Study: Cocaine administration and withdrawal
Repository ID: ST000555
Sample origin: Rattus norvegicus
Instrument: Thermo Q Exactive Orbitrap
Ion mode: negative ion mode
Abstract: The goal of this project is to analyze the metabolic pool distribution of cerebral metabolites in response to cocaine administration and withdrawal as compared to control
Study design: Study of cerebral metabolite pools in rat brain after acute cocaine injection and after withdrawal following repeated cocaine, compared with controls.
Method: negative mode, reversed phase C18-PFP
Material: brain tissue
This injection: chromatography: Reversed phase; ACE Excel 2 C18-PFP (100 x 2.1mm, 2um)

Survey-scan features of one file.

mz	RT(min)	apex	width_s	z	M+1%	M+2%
363.3	5.17	2.2e5	1	1	33	13
211.2	5.17	2.0e5	2	1	14	-
292.8	5.17	1.0e5	2	1	26	-
199.2	5.18	9.9e5	2	1	12	2
297.3	5.18	4.6e5	2	1	20	-
661.2	5.18	3.4e5	2	1	33	8
683.3	5.18	1.4e5	2	1	25	12
340.4	5.18	4.6e4	9	-	-	-
874.4	5.18	4.1e4	4	-	-	-
285.3	5.19	5.2e4	2	-	-	-
397.3	5.21	5.4e4	2	-	-	-
339.4	5.21	1.9e5	8	-	-	-
225.2	5.22	5.5e6	2	1	14	2
265.2	5.22	8.0e4	2	1	13	-
271.0	5.22	5.5e4	2	1	20	-
297.2	5.23	4.4e5	2	-	-	-
286.2	5.23	9.9e4	2	-	-	-
249.2	5.24	1.3e7	2	1	17	2
498.8	5.24	2.2e5	1	1	14	-
273.2	5.24	8.8e4	2	-	-	-
501.1	5.24	7.7e4	2	1	27	-
834.4	5.24	5.6e4	4	-	-	-
441.3	5.24	5.5e4	2	-	-	-
474.7	5.24	4.3e4	2	1	44	-
462.9	5.24	1.1e5	2	1	30	13
591.3	5.24	1.0e5	2	1	47	-
604.9	5.24	9.6e4	2	1	37	-
259.0	5.24	9.3e4	2	-	-	-
237.2	5.24	6.4e4	3	1	21	-
604.4	5.24	5.9e4	4	-	-	-
213.2	5.25	1.0e7	2	1	15	1
299.2	5.25	1.2e6	2	1	19	5
568.9	5.25	1.4e5	2	-	-	-
426.9	5.25	1.0e5	2	1	30	-
439.1	5.25	5.1e4	3	1	31	-
384.8	5.26	5.8e4	3	1	20	-
951.2	5.26	5.0e4	6	-	-	-
293.3	5.26	5.0e4	2	-	-	-
415.1	5.26	4.2e4	3	-	-	-
699.0	5.26	4.0e5	4	-	-	-
233.2	5.26	4.6e4	2	1	19	-
275.2	5.27	3.2e6	2	1	21	4
630.7	5.27	1.2e5	2	1	41	-
263.3	5.27	5.1e4	3	1	29	-
311.2	5.28	1.0e6	2	1	17	10
397.7	5.28	5.3e5	2	-	-	-
395.0	5.28	6.4e4	2	-	-	-
281.3	5.28	9.8e6	4	1	19	2
251.2	5.28	2.3e6	2	1	18	-
239.3	5.28	8.7e5	2	1	17	-
354.3	5.28	6.8e5	3	-	-	-
372.9	5.28	2.2e5	3	1	19	12
606.9	5.28	1.5e5	2	-	-	-
711.1	5.28	1.3e5	2	1	47	-
91.0	5.28	1.2e5	4	-	-	-
608.0	5.28	1.1e5	3	-	-	-
875.3	5.28	7.0e4	8	-	-	-
886.7	5.28	5.1e4	10	-	-	-
388.2	5.28	4.4e4	2	-	-	-
398.8	5.29	4.2e6	4	1	17	4
354.9	5.29	2.9e6	3	1	17	3
617.3	5.29	8.0e5	2	1	28	-
397.1	5.29	1.7e5	5	-	-	-
518.3	5.29	5.5e4	2	-	-	-
291.2	5.29	5.0e4	3	-	-	-
421.3	5.30	6.0e4	2	1	26	-
254.4	5.30	1.9e6	2	1	20	2
593.3	5.30	8.6e5	2	1	34	-
353.4	5.30	1.5e5	4	-	-	-
419.3	5.30	9.4e4	3	1	34	-
610.2	5.30	9.3e4	2	-	-	-
609.3	5.30	6.6e4	2	-	-	-
876.3	5.30	5.4e4	9	-	-	-
227.2	5.31	8.3e6	1	1	15	2
273.1	5.31	1.3e5	1	1	13	-
584.0	5.31	1.2e5	2	-	-	-
494.3	5.31	9.3e4	4	-	-	-
887.2	5.31	8.4e4	7	-	-	-
569.3	5.32	7.2e5	1	1	29	7
602.6	5.32	6.4e5	2	-	-	-
578.9	5.32	3.2e5	2	-	-	-
656.9	5.32	3.0e5	1	-	-	-
582.6	5.32	1.4e5	2	-	-	-
833.9	5.32	7.2e4	3	1	34	-
504.7	5.32	6.7e4	2	-	-	-
605.3	5.32	6.4e4	2	-	-	-
635.1	5.32	5.9e4	1	-	-	-
887.5	5.32	4.6e4	5	-	-	-
301.2	5.32	2.5e7	1	1	19	2
277.3	5.32	1.6e7	2	1	18	2
578.7	5.32	3.9e5	3	-	-	-
632.9	5.32	3.4e5	2	-	-	-
322.9	5.32	2.4e5	1	-	-	-
656.3	5.32	2.2e5	3	1	58	-
346.4	5.32	1.1e5	3	-	-	-
347.3	5.32	9.0e4	2	-	-	-
385.1	5.32	7.1e4	2	-	-	-
580.7	5.32	5.3e4	1	-	-	-
889.2	5.32	4.5e4	3	-	-	-
555.0	5.33	3.5e5	2	1	35	-
